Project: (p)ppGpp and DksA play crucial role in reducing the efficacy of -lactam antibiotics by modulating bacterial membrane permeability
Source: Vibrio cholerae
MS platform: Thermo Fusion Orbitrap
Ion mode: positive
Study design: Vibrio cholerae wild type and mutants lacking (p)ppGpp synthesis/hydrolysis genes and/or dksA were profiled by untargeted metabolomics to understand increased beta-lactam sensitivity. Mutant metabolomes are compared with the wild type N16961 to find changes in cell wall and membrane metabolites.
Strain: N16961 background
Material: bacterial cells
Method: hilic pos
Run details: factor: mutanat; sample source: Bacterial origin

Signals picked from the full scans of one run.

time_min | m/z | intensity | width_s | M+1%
1.14 | 761.582 | 3.3e4 | 9 | -
1.14 | 730.229 | 1.7e4 | 7 | -
1.16 | 244.227 | 5.6e4 | 7 | -
1.16 | 515.264 | 4.8e4 | 7 | -
1.16 | 297.133 | 4.3e4 | 9 | -
1.19 | 485.157 | 5.1e4 | 7 | -
1.19 | 813.573 | 5.1e4 | 5 | -
1.19 | 533.276 | 5.0e4 | 14 | -
1.19 | 563.265 | 4.3e4 | 7 | -
1.19 | 549.259 | 4.1e4 | 7 | -
1.19 | 548.374 | 4.0e4 | 9 | 70
1.19 | 456.793 | 3.7e4 | 9 | -
1.19 | 353.222 | 2.8e4 | 14 | -
1.19 | 629.401 | 2.6e4 | 7 | -
1.19 | 358.295 | 1.8e4 | 7 | -
1.22 | 578.079 | 5.5e4 | 7 | -
1.22 | 592.420 | 5.5e4 | 7 | -
1.22 | 777.545 | 5.0e4 | 7 | -
1.22 | 464.228 | 4.6e4 | 7 | -
1.22 | 256.851 | 4.6e4 | 7 | -
1.22 | 288.181 | 4.2e4 | 7 | -
1.22 | 835.586 | 3.5e4 | 7 | -
1.22 | 636.780 | 3.2e4 | 5 | -
1.22 | 123.081 | 1.9e4 | 7 | -
1.22 | 332.207 | 1.3e4 | 7 | -
1.25 | 403.173 | 3.2e4 | 7 | -
1.25 | 360.238 | 2.2e4 | 14 | -
1.28 | 748.512 | 5.2e4 | 11 | -
1.28 | 719.466 | 3.1e4 | 7 | -
1.31 | 702.507 | 3.3e4 | 7 | -
1.31 | 575.503 | 2.4e4 | 7 | -
1.31 | 265.196 | 1.7e4 | 12 | -
1.34 | 758.498 | 5.1e4 | 11 | -
1.34 | 704.486 | 4.6e4 | 5 | -
1.34 | 262.238 | 4.5e4 | 5 | -
1.34 | 445.288 | 3.2e4 | 7 | -
1.34 | 244.191 | 3.1e4 | 9 | -
1.34 | 730.467 | 2.9e4 | 9 | -
1.34 | 676.492 | 2.9e4 | 7 | -
1.34 | 419.775 | 2.3e4 | 7 | -
1.34 | 680.485 | 2.2e4 | 12 | -
1.34 | 318.191 | 1.6e4 | 14 | -
1.34 | 390.248 | 1.6e4 | 11 | -
1.34 | 645.935 | 1.2e4 | 11 | -
1.37 | 374.363 | 5.6e4 | 7 | -
1.37 | 608.385 | 5.5e4 | 7 | -
1.37 | 365.157 | 5.3e4 | 7 | -
1.37 | 331.223 | 5.2e4 | 5 | -
1.37 | 504.295 | 5.0e4 | 5 | -
1.37 | 453.210 | 4.9e4 | 7 | -
1.37 | 321.131 | 4.8e4 | 11 | -
1.37 | 583.255 | 4.7e4 | 7 | -
1.37 | 518.317 | 4.3e4 | 7 | 42
1.37 | 712.490 | 4.2e4 | 9 | 42
1.37 | 702.447 | 4.1e4 | 9 | 68
1.37 | 242.284 | 3.7e4 | 5 | -
1.37 | 616.834 | 3.7e4 | 5 | -
1.37 | 299.149 | 3.6e4 | 7 | -
1.37 | 423.275 | 3.5e4 | 7 | -
1.37 | 594.821 | 3.3e4 | 7 | -
1.37 | 660.860 | 3.2e4 | 7 | -
1.37 | 572.807 | 3.1e4 | 5 | -
1.37 | 682.874 | 2.9e4 | 5 | -
1.37 | 437.313 | 2.7e4 | 11 | -
1.37 | 550.795 | 2.7e4 | 5 | -
1.37 | 467.301 | 2.7e4 | 9 | -
1.37 | 496.304 | 2.6e4 | 7 | 74
1.37 | 467.323 | 2.5e4 | 14 | -
1.37 | 316.175 | 2.4e4 | 11 | -
1.37 | 338.244 | 2.2e4 | 5 | -
1.37 | 283.175 | 2.0e4 | 14 | -
1.37 | 301.224 | 1.9e4 | 5 | -
1.37 | 550.396 | 1.8e4 | 9 | -
1.37 | 322.213 | 1.7e4 | 16 | -
1.37 | 451.328 | 1.4e4 | 11 | -
1.37 | 673.412 | 1.3e4 | 7 | -
1.40 | 766.419 | 3.9e4 | 11 | 43
1.40 | 256.176 | 2.4e4 | 16 | -
1.40 | 750.445 | 1.6e4 | 11 | -
1.40 | 476.265 | 1.4e4 | 12 | -
1.40 | 443.334 | 1.4e4 | 9 | -
1.40 | 764.403 | 1.3e4 | 11 | -
1.43 | 277.105 | 4.8e4 | 11 | -
1.43 | 239.149 | 4.0e4 | 16 | -
1.43 | 165.051 | 3.0e4 | 19 | -
1.43 | 717.467 | 2.3e4 | 5 | -
1.43 | 611.485 | 2.2e4 | 12 | -
1.43 | 322.249 | 2.1e4 | 14 | -
1.43 | 138.938 | 2.0e4 | 23 | -
1.43 | 379.213 | 1.7e4 | 7 | -
1.43 | 498.365 | 1.7e4 | 7 | -
1.43 | 413.349 | 1.7e4 | 19 | -
1.43 | 423.237 | 1.7e4 | 9 | -
1.43 | 399.310 | 1.3e4 | 12 | -
1.43 | 120.966 | 7.3e3 | 18 | -
1.46 | 228.173 | 4.5e4 | 14 | -
1.46 | 233.079 | 4.3e4 | 18 | -
1.46 | 385.281 | 3.4e4 | 12 | 29
1.46 | 245.186 | 3.0e4 | 16 | -
1.46 | 286.226 | 2.9e4 | 11 | -
1.46 | 396.801 | 2.6e4 | 11 | 73
1.46 | 324.228 | 1.7e4 | 27 | -
1.46 | 158.012 | 1.5e4 | 23 | -
1.46 | 266.129 | 1.0e4 | 16 | -
1.46 | 357.239 | 9.4e3 | 9 | -
1.46 | 200.023 | 9.4e3 | 11 | -
1.46 | 495.294 | 8.7e3 | 9 | -
1.46 | 142.035 | 7.5e3 | 11 | -
1.49 | 209.165 | 5.4e4 | 14 | -
1.49 | 272.197 | 4.8e4 | 28 | -
1.49 | 300.265 | 4.3e4 | 19 | 19
1.49 | 792.595 | 4.0e4 | 11 | 47
1.49 | 164.093 | 3.8e4 | 14 | -
1.49 | 218.211 | 3.5e4 | 7 | -
1.49 | 738.528 | 3.2e4 | 14 | 39
1.49 | 173.128 | 2.9e4 | 19 | -
1.49 | 310.153 | 2.6e4 | 14 | -
1.49 | 330.250 | 2.6e4 | 19 | -
1.49 | 412.621 | 2.2e4 | 16 | -
1.49 | 345.166 | 1.6e4 | 19 | -
1.49 | 322.714 | 1.5e4 | 16 | -
1.49 | 244.787 | 1.4e4 | 19 | -
1.49 | 457.339 | 1.3e4 | 12 | -
1.49 | 400.292 | 1.1e4 | 14 | -
1.49 | 138.091 | 1.1e4 | 12 | -
1.49 | 211.084 | 1.0e4 | 12 | -
1.49 | 226.268 | 9.8e3 | 11 | -
1.49 | 340.685 | 9.5e3 | 14 | -
1.49 | 182.092 | 8.5e3 | 14 | -
1.49 | 338.598 | 8.4e3 | 14 | -
1.49 | 341.934 | 8.4e3 | 16 | -
1.49 | 765.547 | 8.2e3 | 9 | -
1.49 | 570.422 | 7.6e3 | 7 | -
1.49 | 380.195 | 7.5e3 | 12 | -
1.49 | 636.416 | 5.3e3 | 11 | -
1.49 | 345.258 | 4.9e3 | 12 | -
1.52 | 114.894 | 2.9e4 | 23 | -
1.52 | 151.097 | 1.6e4 | 16 | -
1.52 | 396.647 | 1.5e4 | 18 | -
1.52 | 246.784 | 1.4e4 | 18 | -
1.52 | 218.943 | 1.4e4 | 25 | -
1.52 | 488.551 | 1.1e4 | 14 | -
1.52 | 546.509 | 9.0e3 | 12 | -
1.52 | 618.444 | 8.3e3 | 11 | -
1.52 | 512.504 | 7.4e3 | 21 | -
1.52 | 423.297 | 5.7e3 | 7 | -
1.52 | 439.640 | 5.6e3 | 11 | -
1.52 | 452.322 | 5.5e3 | 23 | -
1.52 | 324.711 | 5.0e3 | 9 | -
1.55 | 202.107 | 3.4e4 | 18 | -
1.55 | 313.214 | 2.6e4 | 23 | -
1.55 | 197.069 | 2.5e4 | 12 | -
1.55 | 189.052 | 2.4e4 | 14 | -
1.55 | 269.126 | 1.7e4 | 12 | -
1.55 | 318.719 | 1.5e4 | 16 | -
1.55 | 544.512 | 1.4e4 | 14 | -
1.55 | 116.891 | 1.3e4 | 18 | -
1.55 | 267.111 | 1.2e4 | 12 | -
1.55 | 134.081 | 1.2e4 | 12 | -
1.55 | 453.845 | 1.1e4 | 16 | -
1.55 | 408.626 | 1.1e4 | 14 | -
1.55 | 414.296 | 1.1e4 | 14 | -
1.55 | 142.086 | 1.0e4 | 18 | -
1.55 | 472.576 | 1.0e4 | 12 | -
1.55 | 392.652 | 9.8e3 | 12 | -
1.55 | 310.213 | 9.0e3 | 18 | -
1.55 | 286.213 | 8.8e3 | 27 | -
1.55 | 213.847 | 7.5e3 | 12 | -
1.55 | 246.840 | 7.0e3 | 9 | -
1.55 | 345.739 | 5.7e3 | 9 | -
1.55 | 302.207 | 5.1e3 | 9 | -
1.58 | 296.135 | 3.0e4 | 21 | -
1.58 | 334.693 | 2.4e4 | 16 | -
1.58 | 320.717 | 2.3e4 | 16 | -
1.58 | 394.649 | 1.7e4 | 16 | -
1.58 | 468.582 | 1.7e4 | 16 | -
1.58 | 264.756 | 1.7e4 | 19 | -
1.58 | 484.556 | 1.6e4 | 12 | -
1.58 | 470.579 | 1.5e4 | 14 | -
1.58 | 363.710 | 1.2e4 | 12 | -
1.58 | 124.052 | 1.2e4 | 14 | -
1.58 | 289.223 | 1.1e4 | 11 | -
1.58 | 414.618 | 1.0e4 | 12 | -
1.58 | 217.166 | 9.7e3 | 12 | -
1.58 | 528.538 | 7.6e3 | 11 | -
1.58 | 454.605 | 6.7e3 | 11 | -
1.58 | 378.675 | 6.6e3 | 11 | -
1.58 | 421.668 | 6.3e3 | 11 | -
1.58 | 248.781 | 6.2e3 | 9 | -
1.58 | 284.295 | 5.1e3 | 30 | -
1.58 | 632.421 | 4.7e3 | 7 | -
1.61 | 432.274 | 4.6e4 | 14 | 26
1.61 | 279.111 | 4.0e4 | 11 | -
1.61 | 299.208 | 3.8e4 | 12 | 20
1.61 | 336.691 | 3.8e4 | 18 | -
1.61 | 260.761 | 3.6e4 | 16 | -
1.61 | 262.758 | 3.5e4 | 18 | -
1.61 | 234.917 | 2.7e4 | 23 | -
1.61 | 338.688 | 2.4e4 | 16 | -
1.61 | 410.623 | 2.2e4 | 18 | -
1.61 | 186.828 | 1.9e4 | 18 | -
1.61 | 231.099 | 1.7e4 | 32 | -
1.61 | 299.198 | 1.5e4 | 27 | -
1.61 | 122.925 | 1.4e4 | 16 | -
1.61 | 271.131 | 1.3e4 | 16 | -
1.61 | 287.780 | 1.1e4 | 12 | -
1.61 | 96.922 | 1.1e4 | 23 | -
1.61 | 188.825 | 1.1e4 | 19 | -
1.61 | 394.210 | 1.1e4 | 7 | -
1.61 | 542.515 | 1.0e4 | 14 | -
1.61 | 289.777 | 9.9e3 | 11 | -
1.61 | 287.208 | 9.5e3 | 12 | -
1.61 | 289.141 | 8.6e3 | 14 | -
1.61 | 562.483 | 8.2e3 | 11 | -
1.61 | 511.575 | 8.0e3 | 11 | -
1.61 | 253.095 | 8.0e3 | 9 | -
1.61 | 398.644 | 7.6e3 | 11 | -
1.61 | 143.118 | 7.3e3 | 23 | -
1.61 | 540.535 | 7.0e3 | 14 | -
1.61 | 220.902 | 6.9e3 | 12 | -
1.61 | 359.266 | 6.8e3 | 7 | -
1.61 | 466.585 | 6.6e3 | 12 | -
1.61 | 616.447 | 6.3e3 | 11 | -
1.61 | 437.642 | 5.7e3 | 9 | -
1.64 | 136.062 | 4.2e4 | 27 | -
1.64 | 139.915 | 1.6e4 | 14 | -
1.64 | 69.045 | 1.0e4 | 11 | -
1.64 | 485.258 | 8.0e3 | 23 | -
1.64 | 880.502 | 7.3e3 | 9 | -
1.64 | 170.854 | 6.4e3 | 14 | -
1.64 | 908.384 | 4.6e3 | 11 | -
1.64 | 203.086 | 4.4e3 | 9 | -
1.67 | 159.113 | 2.9e4 | 21 | -
1.67 | 817.713 | 2.5e4 | 9 | -
1.67 | 334.764 | 2.3e4 | 7 | 34
1.67 | 819.711 | 2.1e4 | 7 | -
1.67 | 838.643 | 2.0e4 | 7 | -
1.67 | 840.641 | 1.8e4 | 7 | -
1.67 | 836.646 | 1.5e4 | 7 | -
1.67 | 859.573 | 1.4e4 | 9 | -
1.67 | 525.354 | 1.2e4 | 11 | -
1.67 | 821.708 | 1.1e4 | 7 | -
1.67 | 843.598 | 1.1e4 | 5 | -
1.67 | 263.137 | 7.4e3 | 11 | -
1.67 | 820.672 | 7.1e3 | 11 | -
1.67 | 273.200 | 6.6e3 | 21 | -
1.67 | 652.412 | 6.5e3 | 7 | -
1.67 | 137.133 | 5.6e3 | 14 | -
1.70 | 773.858 | 4.8e4 | 7 | -
1.70 | 777.852 | 4.8e4 | 9 | -
1.70 | 796.784 | 3.4e4 | 7 | -
1.70 | 231.170 | 3.3e4 | 30 | -
1.70 | 779.849 | 3.2e4 | 7 | -
1.70 | 798.782 | 3.0e4 | 7 | -
1.70 | 771.861 | 2.8e4 | 7 | -
1.70 | 122.081 | 2.4e4 | 16 | -
1.70 | 794.787 | 2.4e4 | 9 | -
1.70 | 800.779 | 1.8e4 | 7 | -
1.70 | 815.717 | 1.8e4 | 7 | -
1.70 | 374.363 | 1.7e4 | 7 | -
1.70 | 792.790 | 1.7e4 | 7 | -
1.70 | 781.846 | 1.6e4 | 7 | -
1.70 | 759.881 | 1.6e4 | 5 | -
1.70 | 211.144 | 1.2e4 | 21 | -
1.70 | 782.807 | 1.1e4 | 7 | -
1.70 | 197.128 | 1.0e4 | 18 | -
1.70 | 419.775 | 1.0e4 | 7 | -
1.70 | 349.055 | 9.6e3 | 9 | -
1.70 | 861.570 | 9.2e3 | 7 | -
1.70 | 430.244 | 6.0e3 | 18 | -
1.70 | 117.102 | 5.9e3 | 18 | -
1.70 | 285.098 | 5.9e3 | 11 | -
1.70 | 131.118 | 5.7e3 | 23 | -
1.70 | 256.264 | 5.4e3 | 27 | -
1.70 | 314.092 | 5.3e3 | 12 | -
1.73 | 758.920 | 4.5e4 | 11 | -
1.73 | 750.932 | 4.0e4 | 9 | -
1.73 | 760.917 | 2.1e4 | 12 | -
1.73 | 574.987 | 1.6e4 | 21 | -
1.73 | 430.961 | 1.4e4 | 12 | 99
1.73 | 502.244 | 7.7e3 | 11 | -
1.73 | 451.328 | 7.6e3 | 20 | -
1.73 | 818.359 | 6.3e3 | 18 | -
1.73 | 340.125 | 5.9e3 | 18 | -
1.73 | 318.191 | 5.6e3 | 18 | -
1.73 | 81.017 | 4.8e3 | 11 | -
1.75 | 346.332 | 4.6e4 | 9 | -
1.75 | 482.954 | 1.6e4 | 14 | 73
1.75 | 645.937 | 1.4e4 | 9 | 70
1.75 | 243.134 | 8.7e3 | 14 | -
1.75 | 368.242 | 5.5e3 | 11 | -
1.78 | 150.055 | 3.1e4 | 12 | -
1.78 | 343.295 | 1.7e4 | 9 | -
1.78 | 736.990 | 1.6e4 | 30 | -
1.78 | 251.150 | 1.5e4 | 27 | -
1.78 | 90.055 | 1.1e4 | 12 | -
1.78 | 770.426 | 1.0e4 | 11 | -
1.78 | 558.379 | 1.0e4 | 11 | -
1.78 | 288.290 | 8.8e3 | 9 | -
1.78 | 534.291 | 7.0e3 | 27 | -
1.78 | 251.205 | 4.5e3 | 28 | -
1.78 | 309.247 | 4.5e3 | 12 | -
1.81 | 137.046 | 2.4e4 | 32 | -
1.81 | 342.373 | 1.5e4 | 11 | -
1.81 | 537.166 | 5.7e3 | 20 | -
1.81 | 255.243 | 4.8e3 | 25 | -
1.84 | 504.348 | 2.9e4 | 18 | 57
1.84 | 555.364 | 1.0e4 | 11 | -
1.84 | 197.973 | 9.3e3 | 27 | -
1.84 | 278.186 | 8.4e3 | 11 | -
1.84 | 260.258 | 7.9e3 | 9 | -
1.84 | 540.296 | 7.9e3 | 9 | -
1.84 | 521.984 | 7.4e3 | 25 | -
1.84 | 892.008 | 4.7e3 | 14 | -
1.84 | 225.160 | 4.6e3 | 14 | -
1.84 | 759.223 | 4.5e3 | 14 | -
1.87 | 176.092 | 3.9e4 | 16 | -
1.87 | 158.081 | 2.4e4 | 21 | -
1.87 | 314.342 | 1.6e4 | 14 | -
1.87 | 519.986 | 1.0e4 | 27 | -
1.90 | 170.081 | 3.5e4 | 18 | -
1.90 | 726.528 | 1.9e4 | 25 | -
1.90 | 214.155 | 1.4e4 | 21 | -
1.90 | 482.022 | 7.0e3 | 18 | -
1.90 | 538.316 | 5.8e3 | 11 | -
1.93 | 884.538 | 2.5e4 | 27 | -
1.93 | 716.026 | 2.3e4 | 28 | -
1.93 | 139.050 | 2.0e4 | 28 | -
1.93 | 720.019 | 2.0e4 | 28 | -
1.93 | 732.996 | 1.8e4 | 28 | -
1.93 | 307.973 | 1.3e4 | 28 | -
1.93 | 887.534 | 1.2e4 | 25 | -
1.93 | 724.014 | 8.1e3 | 20 | -
1.93 | 625.993 | 7.4e3 | 23 | -
1.93 | 710.571 | 6.3e3 | 14 | -
1.93 | 148.060 | 5.3e3 | 9 | -
1.96 | 564.522 | 4.4e4 | 25 | 57
1.96 | 360.977 | 3.8e4 | 41 | -
1.96 | 286.310 | 3.2e4 | 14 | 29
1.96 | 723.532 | 2.9e4 | 27 | -
1.96 | 724.530 | 2.8e4 | 27 | -
1.96 | 883.540 | 2.7e4 | 27 | -
1.96 | 882.542 | 2.0e4 | 27 | -
1.96 | 560.528 | 1.8e4 | 23 | -
1.96 | 336.568 | 1.7e4 | 14 | 47
1.96 | 121.040 | 1.2e4 | 23 | -
1.96 | 527.556 | 1.1e4 | 12 | -
1.96 | 722.016 | 1.0e4 | 27 | -
1.96 | 524.560 | 9.6e3 | 14 | -
1.96 | 199.970 | 9.2e3 | 23 | -
1.96 | 443.058 | 8.1e3 | 16 | -
1.96 | 815.079 | 7.9e3 | 14 | -
1.96 | 349.514 | 7.4e3 | 20 | -
1.96 | 130.086 | 6.9e3 | 12 | -
1.96 | 249.070 | 6.0e3 | 12 | -
1.96 | 252.973 | 4.9e3 | 23 | -
1.96 | 259.129 | 4.9e3 | 11 | -
1.96 | 276.254 | 4.8e3 | 23 | -
1.99 | 394.049 | 1.8e4 | 16 | -
1.99 | 474.553 | 1.6e4 | 18 | -
1.99 | 978.083 | 1.4e4 | 12 | -
1.99 | 303.979 | 1.3e4 | 30 | -
1.99 | 286.044 | 1.0e4 | 16 | -
1.99 | 108.993 | 9.3e3 | 27 | -
1.99 | 290.003 | 4.5e3 | 20 | -
2.02 | 480.309 | 5.2e4 | 11 | 22
2.02 | 728.005 | 3.7e4 | 28 | -
2.02 | 561.527 | 3.2e4 | 27 | -
2.02 | 722.533 | 3.0e4 | 25 | -
2.02 | 305.976 | 2.1e4 | 30 | -
2.02 | 363.553 | 1.9e4 | 18 | -
2.02 | 817.077 | 1.5e4 | 14 | -
2.02 | 551.560 | 1.5e4 | 16 | -
2.02 | 311.549 | 1.4e4 | 16 | -
2.02 | 871.577 | 1.0e4 | 18 | -
2.02 | 888.532 | 8.9e3 | 23 | -
2.02 | 413.980 | 8.4e3 | 27 | -
2.02 | 483.020 | 8.3e3 | 25 | -
2.02 | 617.525 | 7.3e3 | 25 | -
2.02 | 456.519 | 7.0e3 | 18 | -
2.02 | 739.570 | 6.6e3 | 11 | -
2.02 | 430.017 | 6.3e3 | 18 | -
2.02 | 375.017 | 5.8e3 | 16 | -
2.02 | 868.083 | 5.2e3 | 9 | -
2.05 | 609.058 | 5.5e4 | 20 | 25
2.05 | 741.984 | 2.5e4 | 28 | -
2.05 | 71.037 | 2.1e4 | 18 | -
2.05 | 979.082 | 2.0e4 | 20 | -
2.05 | 554.556 | 1.7e4 | 16 | 55
2.05 | 505.048 | 1.7e4 | 16 | -
2.05 | 548.066 | 1.6e4 | 14 | -
2.05 | 712.567 | 1.4e4 | 18 | -
2.05 | 313.546 | 1.2e4 | 14 | -
2.05 | 601.069 | 1.2e4 | 18 | -
2.05 | 654.073 | 1.1e4 | 18 | -
2.05 | 416.557 | 1.1e4 | 18 | -
2.05 | 725.050 | 1.1e4 | 12 | -
2.05 | 475.551 | 1.1e4 | 18 | -
2.05 | 616.527 | 1.0e4 | 25 | -
2.05 | 615.528 | 9.5e3 | 25 | -
